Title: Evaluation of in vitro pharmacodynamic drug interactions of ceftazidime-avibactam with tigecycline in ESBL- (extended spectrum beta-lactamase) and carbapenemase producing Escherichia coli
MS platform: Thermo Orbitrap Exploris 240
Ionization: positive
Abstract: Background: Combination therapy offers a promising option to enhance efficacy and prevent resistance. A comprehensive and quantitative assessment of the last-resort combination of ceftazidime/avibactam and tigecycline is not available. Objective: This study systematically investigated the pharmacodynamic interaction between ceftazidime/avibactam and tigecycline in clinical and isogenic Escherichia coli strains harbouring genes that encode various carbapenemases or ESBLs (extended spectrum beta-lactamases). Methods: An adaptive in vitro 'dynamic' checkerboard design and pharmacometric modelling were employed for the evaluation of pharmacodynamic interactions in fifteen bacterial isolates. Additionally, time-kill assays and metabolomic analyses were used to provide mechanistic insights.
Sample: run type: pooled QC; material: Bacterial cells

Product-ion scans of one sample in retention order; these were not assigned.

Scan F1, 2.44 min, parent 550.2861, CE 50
86.0964 / 100
263.0974 / 8
401.1287 / 7
413.3407 / 8

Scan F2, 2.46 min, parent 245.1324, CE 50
69.0698 / 2
86.0964 / 100
132.1016 / 2
228.4270 / 1

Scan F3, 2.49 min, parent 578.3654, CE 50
70.0650 / 100
86.0962 / 36
132.0439 / 34
165.0030 / 30
339.3669 / 33

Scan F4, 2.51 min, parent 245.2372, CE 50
69.0698 / 3
86.0963 / 100
132.1017 / 3
228.4131 / 2

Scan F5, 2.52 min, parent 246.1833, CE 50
69.0699 / 4
70.0732 / 3
86.0963 / 100
87.0996 / 66
132.1019 / 2
133.1056 / 1

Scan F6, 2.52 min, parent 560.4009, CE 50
70.0652 / 100
72.0807 / 88
86.0966 / 85
162.0488 / 28
165.8934 / 29

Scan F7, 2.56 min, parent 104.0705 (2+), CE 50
54.5721 / 4
56.0494 / 100
56.2399 / 4
57.0334 / 7
58.0650 / 21
61.0106 / 80
69.0330 / 4
75.4734 / 4
75.5871 / 4
76.6822 / 4
86.0602 / 4
87.0440 / 13
104.0706 / 13

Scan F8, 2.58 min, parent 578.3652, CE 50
70.0651 / 56
103.5939 / 20
228.4283 / 100
346.2764 / 18

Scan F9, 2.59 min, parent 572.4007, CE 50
70.0651 / 100
72.0805 / 37
75.0408 / 34
86.0965 / 99

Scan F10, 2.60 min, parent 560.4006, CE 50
70.0650 / 91
72.0808 / 100
86.0965 / 34
106.1226 / 26
212.7522 / 28
218.1678 / 30
487.4427 / 29

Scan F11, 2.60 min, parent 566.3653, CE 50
70.0650 / 100
311.7921 / 58
352.9297 / 57
561.7232 / 62

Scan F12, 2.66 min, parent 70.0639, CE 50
43.0541 / 1
68.0493 / 1
70.0650 / 100

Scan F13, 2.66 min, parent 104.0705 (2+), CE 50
47.1720 / 5
56.0494 / 100
58.0652 / 15
61.0106 / 64
65.0812 / 4
74.6027 / 4
85.4208 / 4
87.0441 / 8
104.0707 / 11
117.7650 / 4
153.0720 / 5

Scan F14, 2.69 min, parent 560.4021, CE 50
70.0650 / 86
72.0808 / 54
130.5158 / 18
149.6502 / 20
160.2514 / 16
171.1482 / 18
228.4176 / 100

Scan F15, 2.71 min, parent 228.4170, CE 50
70.0650 / 100
72.0807 / 3
84.0443 / 2
86.0963 / 3
116.0704 / 2

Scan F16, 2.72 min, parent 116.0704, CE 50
70.0650 / 100
116.0705 / 22

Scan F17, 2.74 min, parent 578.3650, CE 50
70.0651 / 100
85.1145 / 34
86.0964 / 70
110.0222 / 34
120.0806 / 49
164.8090 / 39

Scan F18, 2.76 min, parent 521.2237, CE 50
110.0699 / 100
111.1114 / 71
271.3374 / 80
382.7169 / 74

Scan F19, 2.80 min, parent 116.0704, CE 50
70.0650 / 100
116.0705 / 21

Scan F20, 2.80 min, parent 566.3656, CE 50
63.6482 / 20
73.3215 / 16
228.4181 / 100

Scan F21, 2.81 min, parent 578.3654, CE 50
70.0651 / 78
86.0965 / 100
120.0808 / 54
124.9664 / 29
147.0155 / 28
293.3123 / 26
496.4721 / 30

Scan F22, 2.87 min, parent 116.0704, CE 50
70.0650 / 100
116.0705 / 21

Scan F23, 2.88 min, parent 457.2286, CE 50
70.0650 / 100
72.0808 / 56
84.0443 / 52
86.0964 / 56
99.0918 / 36
102.0550 / 60
127.0868 / 56
197.0920 / 67

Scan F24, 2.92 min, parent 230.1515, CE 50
70.0650 / 100
71.0683 / 54
72.0807 / 3
86.0964 / 4
87.0996 / 2
116.0705 / 2

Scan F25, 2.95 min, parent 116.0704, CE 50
70.0650 / 100
116.0705 / 22

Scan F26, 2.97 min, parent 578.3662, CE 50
70.0650 / 100
86.0964 / 17
120.0808 / 25
545.3885 / 12

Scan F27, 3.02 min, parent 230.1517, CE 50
70.0650 / 100
71.0683 / 52
72.0808 / 3
86.0963 / 4
87.0997 / 2
116.0705 / 2

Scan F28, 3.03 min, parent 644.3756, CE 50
86.0964 / 26
110.0713 / 59
146.9077 / 24
251.1505 / 100

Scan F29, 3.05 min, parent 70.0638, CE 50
43.0541 / 1
68.0494 / 1
70.0650 / 100

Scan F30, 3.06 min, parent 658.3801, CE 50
69.9073 / 35
70.0652 / 100
72.0805 / 43
117.0762 / 39
136.0752 / 48
193.8823 / 46
206.0375 / 46
226.9601 / 41
393.9560 / 39
